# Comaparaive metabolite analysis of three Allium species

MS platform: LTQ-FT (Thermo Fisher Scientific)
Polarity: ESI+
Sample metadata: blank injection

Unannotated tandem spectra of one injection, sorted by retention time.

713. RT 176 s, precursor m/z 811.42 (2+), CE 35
mass/charge | norm. int. [%]
308.26 | 7
666.03 | 17
666.95 | 9
679.81 | 32
680.47 | 54
722.71 | 19
736.34 | 89
737.15 | 100
788.17 | 41
789.09 | 9
793.24 | 10
994.52 | 7
1065.45 | 11
1066.56 | 8
1164.50 | 26
1165.56 | 15
1221.49 | 10
1222.60 | 8

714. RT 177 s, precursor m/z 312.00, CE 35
mass/charge | norm. int. [%]
177.04 | 6
179.06 | 3
182.09 | 2
203.93 | 16
205.97 | 10
208.18 | 3
209.21 | 4
210.11 | 6
211.04 | 7
241.99 | 3
245.16 | 3
246.05 | 53
247.07 | 14
248.14 | 25
249.08 | 4
269.97 | 52
283.32 | 8
284.02 | 100

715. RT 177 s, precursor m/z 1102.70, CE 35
mass/charge | norm. int. [%]
339.19 | 6
485.32 | 15
486.38 | 22
487.40 | 6
504.16 | 8
608.32 | 6
647.33 | 25
648.28 | 24
665.23 | 84
666.24 | 100
892.49 | 7
893.39 | 10
971.46 | 6
989.31 | 7
1043.42 | 10
1044.40 | 22
1083.85 | 13
1084.62 | 35

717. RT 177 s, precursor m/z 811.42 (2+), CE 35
mass/charge | norm. int. [%]
666.08 | 20
680.09 | 81
680.96 | 14
722.35 | 13
723.12 | 15
727.70 | 8
736.40 | 100
737.05 | 80
787.86 | 16
788.56 | 18
793.27 | 11
801.70 | 9
1065.45 | 13
1066.53 | 7
1164.54 | 30
1165.54 | 18
1221.53 | 9
1222.62 | 8

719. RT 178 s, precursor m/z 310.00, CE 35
mass/charge | norm. int. [%]
175.05 | 3
177.09 | 6
180.12 | 3
181.85 | 1
202.00 | 9
204.01 | 18
208.18 | 4
209.16 | 7
210.10 | 3
211.08 | 3
224.93 | 2
239.94 | 2
244.03 | 29
244.99 | 6
246.02 | 61
247.12 | 6
267.96 | 53
282.02 | 100

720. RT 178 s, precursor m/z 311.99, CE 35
mass/charge | norm. int. [%]
177.02 | 5
179.09 | 3
182.07 | 2
203.98 | 16
206.05 | 9
208.16 | 2
209.14 | 3
210.14 | 5
211.16 | 5
241.94 | 3
244.13 | 2
246.01 | 53
247.01 | 10
248.03 | 25
249.13 | 3
269.84 | 50
282.13 | 2
283.98 | 100

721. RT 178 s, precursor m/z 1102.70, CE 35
mass/charge | norm. int. [%]
339.26 | 9
485.32 | 20
486.15 | 20
504.26 | 4
607.23 | 12
608.39 | 8
647.25 | 25
648.30 | 24
665.27 | 100
666.35 | 71
891.35 | 6
892.40 | 10
893.48 | 7
971.52 | 7
1043.39 | 9
1044.47 | 18
1083.59 | 17
1084.71 | 32

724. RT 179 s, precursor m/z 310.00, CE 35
mass/charge | norm. int. [%]
175.02 | 3
177.02 | 5
179.99 | 3
202.04 | 11
203.98 | 19
208.23 | 4
209.15 | 8
210.15 | 2
211.16 | 3
218.17 | 2
225.05 | 2
240.05 | 3
244.03 | 29
245.23 | 10
246.09 | 58
247.16 | 8
267.98 | 48
281.95 | 100

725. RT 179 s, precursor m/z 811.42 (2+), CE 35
mass/charge | norm. int. [%]
665.99 | 13
680.06 | 50
681.01 | 9
722.65 | 14
727.62 | 5
736.59 | 100
737.48 | 20
788.11 | 17
789.07 | 4
793.13 | 7
794.11 | 5
801.70 | 6
1065.51 | 6
1066.57 | 5
1164.59 | 16
1165.60 | 8
1221.56 | 6
1222.67 | 6

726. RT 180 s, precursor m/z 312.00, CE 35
mass/charge | norm. int. [%]
176.94 | 7
179.03 | 3
203.95 | 22
206.00 | 10
209.08 | 5
210.07 | 6
211.06 | 7
241.98 | 3
245.29 | 10
246.10 | 60
247.05 | 21
248.04 | 31
249.05 | 5
269.14 | 11
269.90 | 50
282.09 | 3
283.00 | 21
284.00 | 100

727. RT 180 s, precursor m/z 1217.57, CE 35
mass/charge | norm. int. [%]
781.10 | 32
792.53 | 42
1139.91 | 100
1184.46 | 37
1185.11 | 49

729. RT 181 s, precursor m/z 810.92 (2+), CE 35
mass/charge | norm. int. [%]
438.98 | 4
666.03 | 16
666.85 | 7
680.09 | 69
681.01 | 7
722.35 | 5
723.14 | 9
727.66 | 6
728.36 | 6
736.55 | 100
737.38 | 14
788.22 | 20
793.49 | 10
1065.44 | 8
1066.40 | 6
1164.60 | 25
1165.68 | 13
1221.59 | 7

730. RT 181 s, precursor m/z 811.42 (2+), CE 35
mass/charge | norm. int. [%]
665.75 | 8
666.50 | 8
680.06 | 57
680.99 | 10
722.66 | 13
736.60 | 100
737.52 | 23
787.86 | 10
788.62 | 12
793.52 | 10
801.65 | 5
994.54 | 5
1065.48 | 5
1066.53 | 5
1164.57 | 16
1165.61 | 11
1221.56 | 8
1222.60 | 4

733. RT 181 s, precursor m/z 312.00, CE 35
mass/charge | norm. int. [%]
177.04 | 5
178.97 | 3
182.12 | 3
203.99 | 19
206.00 | 10
209.08 | 5
210.06 | 7
211.09 | 7
245.13 | 6
246.08 | 66
247.09 | 18
248.07 | 33
249.10 | 5
269.18 | 6
269.96 | 55
282.13 | 4
283.22 | 22
284.02 | 100

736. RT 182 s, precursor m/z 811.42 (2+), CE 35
mass/charge | norm. int. [%]
665.99 | 14
680.15 | 52
681.07 | 7
722.59 | 14
736.60 | 100
737.50 | 23
788.15 | 20
793.15 | 5
794.04 | 6
801.71 | 6
994.41 | 4
1065.44 | 6
1066.45 | 5
1164.56 | 15
1165.57 | 13
1166.59 | 5
1221.56 | 4
1222.58 | 4

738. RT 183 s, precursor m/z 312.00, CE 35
mass/charge | norm. int. [%]
177.03 | 5
179.09 | 2
203.96 | 20
205.16 | 2
206.06 | 9
209.09 | 3
210.05 | 6
211.12 | 6
227.03 | 3
242.09 | 3
245.29 | 6
246.05 | 60
247.10 | 17
248.06 | 30
249.12 | 3
269.88 | 57
283.21 | 13
284.03 | 100

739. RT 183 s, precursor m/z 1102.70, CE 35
mass/charge | norm. int. [%]
339.20 | 10
485.33 | 18
486.19 | 22
487.25 | 6
607.23 | 9
608.29 | 12
647.33 | 30
648.35 | 27
665.28 | 100
666.29 | 92
892.38 | 9
893.35 | 7
971.49 | 6
989.58 | 5
1043.63 | 10
1044.56 | 21
1083.63 | 11
1084.57 | 37

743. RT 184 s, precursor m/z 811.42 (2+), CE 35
mass/charge | norm. int. [%]
666.00 | 11
680.11 | 49
681.10 | 7
722.66 | 14
727.67 | 4
736.58 | 100
737.48 | 17
787.86 | 11
788.56 | 11
793.20 | 7
793.92 | 5
801.70 | 6
1065.53 | 7
1164.53 | 15
1165.55 | 11
1166.59 | 4
1221.57 | 6
1222.54 | 5

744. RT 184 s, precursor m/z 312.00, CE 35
mass/charge | norm. int. [%]
177.09 | 6
182.03 | 3
203.96 | 16
206.03 | 10
208.14 | 2
209.21 | 4
210.08 | 5
211.13 | 4
227.01 | 2
242.02 | 4
246.01 | 56
247.13 | 13
248.13 | 27
249.09 | 5
269.92 | 48
281.93 | 2
282.97 | 5
284.07 | 100

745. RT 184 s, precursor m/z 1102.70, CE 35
mass/charge | norm. int. [%]
339.19 | 8
485.27 | 18
486.30 | 19
504.22 | 7
607.21 | 9
608.32 | 8
647.23 | 29
648.34 | 23
665.24 | 100
666.31 | 92
891.33 | 7
892.38 | 14
893.47 | 7
971.50 | 6
1043.65 | 12
1044.48 | 21
1083.61 | 14
1084.56 | 40

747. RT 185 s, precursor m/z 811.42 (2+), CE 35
mass/charge | norm. int. [%]
666.10 | 12
680.10 | 47
681.09 | 9
722.65 | 13
728.11 | 6
736.59 | 100
737.55 | 21
788.07 | 15
788.98 | 4
793.15 | 6
793.98 | 4
801.73 | 6
994.44 | 4
1065.51 | 7
1066.55 | 4
1164.55 | 13
1165.58 | 11
1221.53 | 7

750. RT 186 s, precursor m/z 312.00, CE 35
mass/charge | norm. int. [%]
177.01 | 5
179.06 | 3
204.03 | 18
206.08 | 11
208.12 | 3
209.08 | 4
210.07 | 5
211.14 | 6
227.10 | 3
241.90 | 4
245.24 | 5
246.08 | 59
247.13 | 14
248.04 | 33
249.16 | 5
269.91 | 56
283.30 | 12
284.00 | 100

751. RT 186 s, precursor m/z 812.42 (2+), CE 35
mass/charge | norm. int. [%]
666.79 | 9
680.23 | 20
681.05 | 40
723.59 | 11
728.58 | 8
737.16 | 100
738.01 | 36
789.02 | 26
793.82 | 5
794.59 | 7
802.74 | 9
1067.38 | 5
1164.67 | 6
1165.63 | 7
1166.60 | 15
1167.56 | 5
1222.90 | 6
1223.69 | 6

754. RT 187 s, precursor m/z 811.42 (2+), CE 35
mass/charge | norm. int. [%]
665.79 | 4
666.59 | 6
680.07 | 44
681.05 | 7
722.64 | 12
727.91 | 4
736.60 | 100
737.52 | 20
787.81 | 11
788.55 | 15
793.23 | 5
801.69 | 6
994.47 | 4
1065.59 | 5
1164.55 | 14
1165.55 | 13
1166.55 | 4
1221.57 | 7

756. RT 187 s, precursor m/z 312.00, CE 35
mass/charge | norm. int. [%]
177.04 | 7
179.12 | 3
204.01 | 16
205.39 | 2
206.02 | 7
208.19 | 3
209.08 | 2
210.09 | 7
211.13 | 6
226.93 | 2
245.15 | 3
246.03 | 60
247.03 | 11
248.01 | 31
249.17 | 4
269.98 | 49
283.13 | 9
284.01 | 100

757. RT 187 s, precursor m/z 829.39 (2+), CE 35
mass/charge | norm. int. [%]
583.40 | 100
584.45 | 27
632.06 | 10
680.39 | 9
701.16 | 10
707.52 | 12
710.08 | 35
808.56 | 8
812.18 | 19
820.73 | 8
960.32 | 7
978.34 | 7
1040.12 | 7
1057.40 | 14
1058.36 | 35
1059.31 | 18
1075.46 | 19
1076.47 | 12

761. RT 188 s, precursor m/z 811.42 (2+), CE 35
mass/charge | norm. int. [%]
666.06 | 13
680.10 | 45
680.97 | 10
722.60 | 12
728.25 | 4
736.56 | 100
737.45 | 18
788.12 | 18
788.99 | 5
793.15 | 8
801.65 | 5
994.53 | 4
1065.43 | 6
1164.54 | 18
1165.55 | 11
1166.55 | 4
1221.57 | 6
1222.54 | 4

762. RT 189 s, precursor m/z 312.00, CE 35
mass/charge | norm. int. [%]
177.02 | 5
179.11 | 2
182.01 | 2
203.90 | 22
206.05 | 10
208.11 | 3
209.07 | 3
210.11 | 5
211.15 | 5
227.01 | 2
242.01 | 4
245.99 | 66
247.04 | 15
248.05 | 34
249.09 | 5
269.97 | 60
283.24 | 19
284.09 | 100

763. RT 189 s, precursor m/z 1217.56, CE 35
mass/charge | norm. int. [%]
607.62 | 44
608.43 | 17
647.73 | 100
779.66 | 100
781.38 | 61
972.50 | 27
1004.49 | 67
1096.63 | 65

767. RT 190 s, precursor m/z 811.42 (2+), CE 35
mass/charge | norm. int. [%]
666.03 | 12
680.10 | 52
681.05 | 6
722.65 | 13
723.56 | 5
736.56 | 100
737.52 | 19
788.15 | 15
788.98 | 5
793.26 | 6
794.04 | 6
801.86 | 4
994.46 | 4
1065.52 | 6
1066.51 | 4
1164.49 | 17
1165.53 | 11
1221.64 | 8

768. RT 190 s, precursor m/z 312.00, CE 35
mass/charge | norm. int. [%]
177.02 | 4
179.03 | 3
182.12 | 3
204.07 | 16
206.07 | 7
208.17 | 2
209.35 | 3
210.14 | 4
211.20 | 6
226.96 | 2
241.96 | 2
246.02 | 60
247.06 | 11
248.01 | 28
249.17 | 5
269.91 | 49
282.22 | 2
284.00 | 100

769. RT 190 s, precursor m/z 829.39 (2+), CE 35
mass/charge | norm. int. [%]
583.38 | 100
584.33 | 21
645.05 | 8
680.40 | 12
692.45 | 8
701.15 | 15
709.92 | 24
710.55 | 7
808.66 | 11
812.06 | 21
812.84 | 7
821.00 | 8
978.47 | 8
1057.39 | 13
1058.37 | 38
1059.40 | 16
1075.34 | 23
1076.30 | 10

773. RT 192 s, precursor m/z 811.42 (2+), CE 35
mass/charge | norm. int. [%]
666.16 | 14
680.10 | 45
681.06 | 10
722.65 | 13
727.79 | 4
736.60 | 100
737.41 | 21
738.04 | 4
788.11 | 15
788.98 | 5
793.25 | 8
801.79 | 6
1065.49 | 8
1066.54 | 4
1164.53 | 17
1165.57 | 14
1221.59 | 7
1222.57 | 5

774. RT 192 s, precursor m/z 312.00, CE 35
mass/charge | norm. int. [%]
177.04 | 5
179.01 | 2
203.96 | 21
205.04 | 2
206.01 | 9
209.13 | 3
210.06 | 7
211.10 | 7
227.04 | 2
242.05 | 3
245.99 | 60
247.11 | 14
248.06 | 28
249.06 | 5
269.36 | 5
270.00 | 47
283.01 | 9
283.99 | 100

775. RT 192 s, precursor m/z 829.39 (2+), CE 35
mass/charge | norm. int. [%]
344.37 | 7
583.36 | 100
584.39 | 17
632.09 | 8
680.48 | 10
692.52 | 10
701.16 | 12
710.01 | 36
811.72 | 15
812.54 | 14
820.96 | 5
850.46 | 6
978.35 | 7
1057.34 | 10
1058.41 | 40
1059.45 | 14
1075.36 | 21
1076.49 | 8

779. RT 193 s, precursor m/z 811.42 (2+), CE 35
mass/charge | norm. int. [%]
665.82 | 6
666.58 | 7
680.08 | 51
681.01 | 10
722.43 | 8
723.10 | 7
736.59 | 100
737.46 | 15
787.89 | 13
788.64 | 11
793.19 | 7
794.03 | 4
801.66 | 5
1065.51 | 7
1066.55 | 4
1164.55 | 17
1165.58 | 11
1221.64 | 7

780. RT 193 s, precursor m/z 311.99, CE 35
mass/charge | norm. int. [%]
177.01 | 6
179.10 | 3
182.11 | 3
203.98 | 21
206.04 | 10
208.18 | 3
209.14 | 4
210.12 | 6
211.10 | 6
241.95 | 3
245.03 | 3
246.02 | 59
247.13 | 13
248.03 | 29
248.94 | 5
269.89 | 57
283.24 | 13
284.02 | 100

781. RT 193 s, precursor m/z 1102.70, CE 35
mass/charge | norm. int. [%]
339.23 | 9
485.27 | 20
486.20 | 19
487.22 | 6
504.30 | 6
607.23 | 8
608.36 | 7
647.23 | 26
648.29 | 22
665.26 | 100
666.24 | 71
891.49 | 7
892.40 | 10
893.37 | 7
1043.47 | 9
1044.48 | 26
1083.68 | 12
1084.67 | 33

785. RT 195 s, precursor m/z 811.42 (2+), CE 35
mass/charge | norm. int. [%]
665.81 | 7
666.55 | 9
680.06 | 49
681.06 | 14
722.62 | 11
727.88 | 5
736.61 | 100
737.59 | 21
787.83 | 9
788.47 | 14
793.29 | 9
801.76 | 8
1065.47 | 9
1066.50 | 5
1164.51 | 17
1165.60 | 12
1221.57 | 6
1222.60 | 5

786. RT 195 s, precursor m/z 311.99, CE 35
mass/charge | norm. int. [%]
177.09 | 5
181.98 | 3
203.98 | 20
205.98 | 9
208.21 | 4
209.12 | 4
210.12 | 4
211.13 | 6
226.98 | 2
241.95 | 2
245.18 | 2
246.04 | 57
247.05 | 13
248.03 | 27
249.08 | 4
270.01 | 54
283.12 | 8
284.09 | 100

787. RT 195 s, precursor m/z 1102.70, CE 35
mass/charge | norm. int. [%]
485.35 | 20
486.29 | 23
598.38 | 8
607.31 | 11
608.41 | 5
647.32 | 32
648.41 | 27
665.28 | 100
666.27 | 94
891.47 | 7
892.41 | 14
893.40 | 7
971.54 | 9
989.65 | 6
1043.48 | 9
1044.47 | 25
1083.75 | 12
1084.73 | 33

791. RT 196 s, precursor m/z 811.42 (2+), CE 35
mass/charge | norm. int. [%]
666.06 | 22
680.09 | 84
680.98 | 15
722.62 | 20
727.74 | 8
736.32 | 90
737.05 | 100
788.12 | 26
789.04 | 8
793.23 | 13
801.68 | 9
994.42 | 7
1065.46 | 12
1066.51 | 7
1164.51 | 26
1165.53 | 14
1221.61 | 12
1222.62 | 8

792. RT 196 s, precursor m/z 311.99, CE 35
mass/charge | norm. int. [%]
177.03 | 7
178.96 | 3
182.14 | 4
203.97 | 23
206.08 | 10
208.05 | 3
209.09 | 4
210.05 | 7
211.08 | 8
241.92 | 3
246.05 | 58
247.09 | 12
248.03 | 32
248.97 | 4
269.06 | 4
269.98 | 53
283.12 | 10
284.11 | 100

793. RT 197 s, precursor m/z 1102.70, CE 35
mass/charge | norm. int. [%]
339.20 | 9
391.31 | 6
485.33 | 24
486.31 | 18
514.16 | 4
607.25 | 7
608.33 | 5
647.31 | 24
648.36 | 21
665.24 | 100
666.30 | 71
891.57 | 5
892.45 | 8
989.38 | 5
1043.51 | 9
1044.52 | 19
1083.62 | 9
1084.65 | 35

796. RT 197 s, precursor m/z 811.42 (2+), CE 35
mass/charge | norm. int. [%]
666.03 | 13
680.08 | 48
681.02 | 10
722.62 | 13
727.70 | 4
736.60 | 100
737.48 | 21
788.06 | 18
789.04 | 4
793.45 | 5
801.78 | 7
1065.50 | 7
1066.60 | 4
1164.56 | 16
1165.61 | 9
1166.65 | 4
1221.56 | 7
1222.59 | 4

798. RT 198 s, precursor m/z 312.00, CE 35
mass/charge | norm. int. [%]
176.97 | 6
182.23 | 2
204.09 | 17
204.99 | 2
206.05 | 7
208.20 | 3
209.08 | 3
210.08 | 6
211.07 | 5
218.13 | 2
241.97 | 3
246.05 | 62
247.08 | 15
248.07 | 32
249.03 | 4
269.89 | 51
283.11 | 16
283.99 | 100

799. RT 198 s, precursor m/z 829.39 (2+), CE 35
mass/charge | norm. int. [%]
583.35 | 100
584.38 | 17
631.99 | 11
680.38 | 9
701.09 | 12
709.83 | 19
710.53 | 10
811.77 | 13
812.53 | 13
821.08 | 7
850.37 | 7
960.42 | 7
978.38 | 8
1057.57 | 14
1058.37 | 42
1059.35 | 16
1075.37 | 23
1076.44 | 10

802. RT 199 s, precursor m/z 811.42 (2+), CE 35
mass/charge | norm. int. [%]
665.78 | 8
666.50 | 6
680.09 | 45
681.03 | 8
722.37 | 10
723.15 | 9
736.58 | 100
737.55 | 20
788.13 | 18
789.05 | 6
793.28 | 7
801.82 | 7
994.40 | 5
1065.48 | 7
1066.59 | 4
1164.53 | 17
1165.53 | 10
1221.69 | 8

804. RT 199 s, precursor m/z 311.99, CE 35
mass/charge | norm. int. [%]
177.06 | 5
179.08 | 3
182.11 | 3
204.01 | 19
205.86 | 11
208.09 | 2
209.07 | 4
210.19 | 4
211.20 | 6
227.00 | 3
245.03 | 3
246.03 | 57
247.12 | 13
248.04 | 26
249.10 | 3
269.93 | 54
283.23 | 13
284.04 | 100

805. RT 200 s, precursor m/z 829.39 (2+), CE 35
mass/charge | norm. int. [%]
583.32 | 100
584.35 | 27
632.01 | 11
680.47 | 12
692.54 | 9
701.57 | 10
707.56 | 8
709.82 | 15
710.51 | 20
811.88 | 12
812.59 | 16
821.20 | 7
978.29 | 7
1057.53 | 11
1058.44 | 35
1059.45 | 16
1075.35 | 24
1076.39 | 11

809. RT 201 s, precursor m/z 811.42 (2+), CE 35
mass/charge | norm. int. [%]
666.10 | 26
680.08 | 80
681.05 | 19
722.64 | 19
723.50 | 7
736.37 | 100
737.07 | 98
787.91 | 16
788.55 | 20
793.61 | 13
801.77 | 13
994.48 | 6
1065.58 | 13
1066.56 | 9
1164.47 | 30
1165.54 | 16
1221.61 | 11
1222.73 | 9

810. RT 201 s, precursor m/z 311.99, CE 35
mass/charge | norm. int. [%]
177.04 | 5
179.07 | 3
181.99 | 2
203.92 | 19
206.06 | 11
208.13 | 3
209.20 | 3
210.07 | 5
211.06 | 7
241.93 | 2
246.00 | 57
247.09 | 13
248.02 | 29
249.09 | 4
269.03 | 4
270.04 | 50
283.17 | 15
284.04 | 100

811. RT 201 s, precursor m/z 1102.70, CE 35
mass/charge | norm. int. [%]
339.10 | 5
485.29 | 20
486.28 | 22
487.36 | 6
607.28 | 9
608.22 | 9
647.27 | 28
648.27 | 19
665.27 | 93
666.34 | 100
892.19 | 12
893.32 | 7
971.57 | 6
989.54 | 4
1043.51 | 7
1044.45 | 22
1083.71 | 12
1084.60 | 41

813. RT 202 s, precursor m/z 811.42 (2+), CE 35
mass/charge | norm. int. [%]
666.05 | 16
679.85 | 27
680.52 | 34
722.44 | 6
723.05 | 6
727.57 | 4
736.58 | 100
737.56 | 21
788.14 | 21
788.98 | 6
793.63 | 7
801.70 | 6
1065.47 | 8
1066.58 | 5
1164.53 | 18
1165.58 | 13
1221.55 | 7
1222.66 | 5

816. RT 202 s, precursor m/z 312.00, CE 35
mass/charge | norm. int. [%]
177.04 | 6
179.10 | 3
182.00 | 3
204.04 | 18
205.91 | 12
208.09 | 3
209.12 | 3
210.12 | 5
211.17 | 5
241.92 | 3
244.99 | 3
246.03 | 57
247.09 | 14
248.06 | 27
249.13 | 4
269.92 | 53
283.10 | 11
284.00 | 100

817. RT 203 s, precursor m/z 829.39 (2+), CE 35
mass/charge | norm. int. [%]
344.25 | 7
583.38 | 100
584.47 | 20
632.06 | 11
680.40 | 10
701.12 | 12
707.37 | 7
710.09 | 39
808.56 | 5
811.96 | 22
850.34 | 7
960.51 | 8
978.47 | 7
1057.34 | 8
1058.36 | 37
1059.35 | 15
1075.36 | 25
1076.44 | 10

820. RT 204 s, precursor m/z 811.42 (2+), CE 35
mass/charge | norm. int. [%]
665.87 | 6
666.58 | 6
680.12 | 44
681.07 | 8
722.71 | 12
727.72 | 5
736.63 | 100
737.54 | 14
788.10 | 18
788.96 | 5
793.16 | 6
794.05 | 5
802.11 | 4
994.46 | 4
1065.46 | 7
1164.59 | 15
1165.60 | 9
1221.61 | 6

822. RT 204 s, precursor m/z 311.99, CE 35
mass/charge | norm. int. [%]
177.02 | 5
179.02 | 3
182.05 | 3
204.02 | 19
206.05 | 11
208.27 | 3
210.12 | 4
211.05 | 6
227.14 | 2
241.99 | 4
245.19 | 4
246.09 | 52
247.08 | 12
248.06 | 30
249.10 | 5
269.88 | 49
283.14 | 11
284.00 | 100

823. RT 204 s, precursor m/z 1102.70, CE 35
mass/charge | norm. int. [%]
339.28 | 8
485.38 | 20
486.29 | 20
504.27 | 6
607.27 | 8
608.35 | 6
647.27 | 25
648.36 | 25
665.24 | 100
666.21 | 74
891.29 | 5
892.38 | 10
893.44 | 7
971.54 | 7
1043.37 | 7
1044.48 | 22
1083.59 | 14
1084.60 | 40

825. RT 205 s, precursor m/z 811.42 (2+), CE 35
mass/charge | norm. int. [%]
666.08 | 11
680.11 | 48
681.12 | 9
722.47 | 7
723.11 | 7
736.60 | 100
737.57 | 17
788.13 | 18
789.12 | 4
793.20 | 8
794.09 | 4
801.70 | 7
994.53 | 4
1065.53 | 7
1066.60 | 5
1164.54 | 14
1165.53 | 11
1221.47 | 6

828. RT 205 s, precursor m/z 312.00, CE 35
mass/charge | norm. int. [%]
177.00 | 5
178.86 | 3
182.11 | 2
203.92 | 21
206.04 | 9
208.10 | 3
209.14 | 3
210.07 | 4
211.17 | 6
226.95 | 2
242.06 | 3
245.95 | 60
247.03 | 14
248.08 | 28
249.17 | 3
269.86 | 52
283.00 | 8
283.99 | 100

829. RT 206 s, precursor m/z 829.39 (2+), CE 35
mass/charge | norm. int. [%]
344.32 | 7
583.38 | 100
584.36 | 18
631.85 | 8
680.42 | 8
692.42 | 7
701.15 | 11
709.87 | 19
710.52 | 10
811.74 | 9
812.57 | 13
960.33 | 7
978.43 | 8
1057.52 | 13
1058.41 | 35
1059.47 | 13
1075.37 | 28
1076.35 | 7

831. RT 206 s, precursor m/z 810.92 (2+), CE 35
mass/charge | norm. int. [%]
665.79 | 7
666.56 | 7
680.03 | 54
680.93 | 7
722.41 | 11
723.03 | 6
727.64 | 6
736.56 | 100
737.40 | 17
788.07 | 20
793.23 | 6
794.04 | 4
1065.35 | 7
1066.54 | 5
1164.53 | 13
1165.57 | 12
1221.57 | 7
1222.70 | 5

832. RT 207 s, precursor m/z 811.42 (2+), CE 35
mass/charge | norm. int. [%]
665.86 | 7
666.53 | 6
680.15 | 51
681.05 | 9
722.68 | 12
727.75 | 5
736.60 | 100
737.55 | 19
788.12 | 21
789.11 | 5
793.34 | 6
794.10 | 4
801.70 | 8
994.47 | 4
1065.48 | 6
1164.52 | 16
1165.52 | 10
1221.60 | 6

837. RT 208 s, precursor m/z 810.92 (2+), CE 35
mass/charge | norm. int. [%]
665.97 | 16
680.09 | 51
681.04 | 5
722.61 | 11
727.68 | 3
736.60 | 100
737.45 | 10
787.87 | 9
788.56 | 10
792.70 | 3
793.33 | 6
994.46 | 5
1065.46 | 8
1066.48 | 4
1164.63 | 15
1165.58 | 9
1221.58 | 7
1222.69 | 4

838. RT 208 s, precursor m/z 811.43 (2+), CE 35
mass/charge | norm. int. [%]
666.09 | 21
679.81 | 49
680.50 | 45
722.40 | 9
723.03 | 18
727.73 | 9
736.36 | 100
737.07 | 98
788.10 | 35
788.99 | 11
793.61 | 12
802.05 | 10
994.45 | 7
1065.51 | 14
1066.55 | 7
1164.55 | 26
1165.57 | 16
1221.71 | 13

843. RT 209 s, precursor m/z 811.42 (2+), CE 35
mass/charge | norm. int. [%]
666.09 | 15
680.08 | 56
681.03 | 12
722.64 | 15
727.70 | 6
736.58 | 100
737.47 | 21
788.14 | 23
789.05 | 4
793.28 | 8
794.14 | 4
801.96 | 5
1065.46 | 9
1066.51 | 4
1164.52 | 20
1165.53 | 11
1221.64 | 7
1222.69 | 6

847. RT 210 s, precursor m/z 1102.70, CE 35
mass/charge | norm. int. [%]
339.18 | 5
485.34 | 16
486.22 | 17
504.28 | 5
514.33 | 4
607.27 | 9
608.31 | 5
647.35 | 26
648.41 | 14
665.28 | 100
666.32 | 45
891.42 | 5
892.33 | 11
893.27 | 4
1043.43 | 11
1044.39 | 14
1083.59 | 17
1084.64 | 24

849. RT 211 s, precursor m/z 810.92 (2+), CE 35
mass/charge | norm. int. [%]
665.84 | 15
666.51 | 13
680.02 | 85
681.08 | 10
722.63 | 24
728.06 | 9
736.30 | 100
736.92 | 78
737.54 | 16
788.13 | 32
793.60 | 14
801.67 | 6
1065.45 | 14
1164.60 | 32
1165.60 | 12
1166.68 | 6
1221.59 | 11
1222.53 | 9

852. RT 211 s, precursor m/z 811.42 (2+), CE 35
mass/charge | norm. int. [%]
666.06 | 18
680.10 | 69
681.00 | 15
722.68 | 18
728.15 | 7
736.33 | 71
737.00 | 100
788.13 | 23
788.93 | 6
793.70 | 12
801.64 | 10
994.52 | 6
1065.49 | 9
1066.44 | 6
1164.55 | 19
1165.62 | 14
1221.49 | 8
1222.68 | 6

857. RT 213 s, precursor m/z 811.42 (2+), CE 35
mass/charge | norm. int. [%]
666.05 | 23
679.79 | 44
680.51 | 50
722.64 | 18
727.94 | 8
736.33 | 87
737.02 | 100
737.86 | 7
788.23 | 37
793.20 | 15
794.07 | 8
801.69 | 9
1065.45 | 10
1066.58 | 7
1164.54 | 26
1165.54 | 16
1221.50 | 10
1222.53 | 9

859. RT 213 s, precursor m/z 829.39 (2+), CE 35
mass/charge | norm. int. [%]
583.39 | 100
584.51 | 17
631.94 | 11
645.08 | 6
680.28 | 10
701.11 | 10
707.61 | 7
710.08 | 26
808.55 | 7
812.08 | 19
960.40 | 6
978.47 | 6
1040.33 | 6
1057.48 | 11
1058.38 | 33
1059.41 | 15
1075.38 | 21
1076.42 | 7

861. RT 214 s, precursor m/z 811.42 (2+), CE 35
mass/charge | norm. int. [%]
666.08 | 18
679.92 | 44
680.59 | 44
722.64 | 17
736.32 | 92
737.13 | 100
788.14 | 26
789.00 | 6
793.59 | 11
802.12 | 6
994.49 | 6
1065.47 | 11
1066.51 | 5
1164.57 | 24
1165.54 | 18
1166.53 | 5
1221.60 | 10
1222.56 | 7

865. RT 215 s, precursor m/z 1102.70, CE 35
mass/charge | norm. int. [%]
339.13 | 8
485.37 | 26
486.31 | 17
487.25 | 6
504.23 | 7
598.43 | 6
607.23 | 12
647.36 | 30
648.44 | 22
665.25 | 100
666.36 | 77
892.47 | 13
893.50 | 7
971.44 | 7
1043.43 | 7
1044.59 | 32
1083.60 | 16
1084.67 | 38
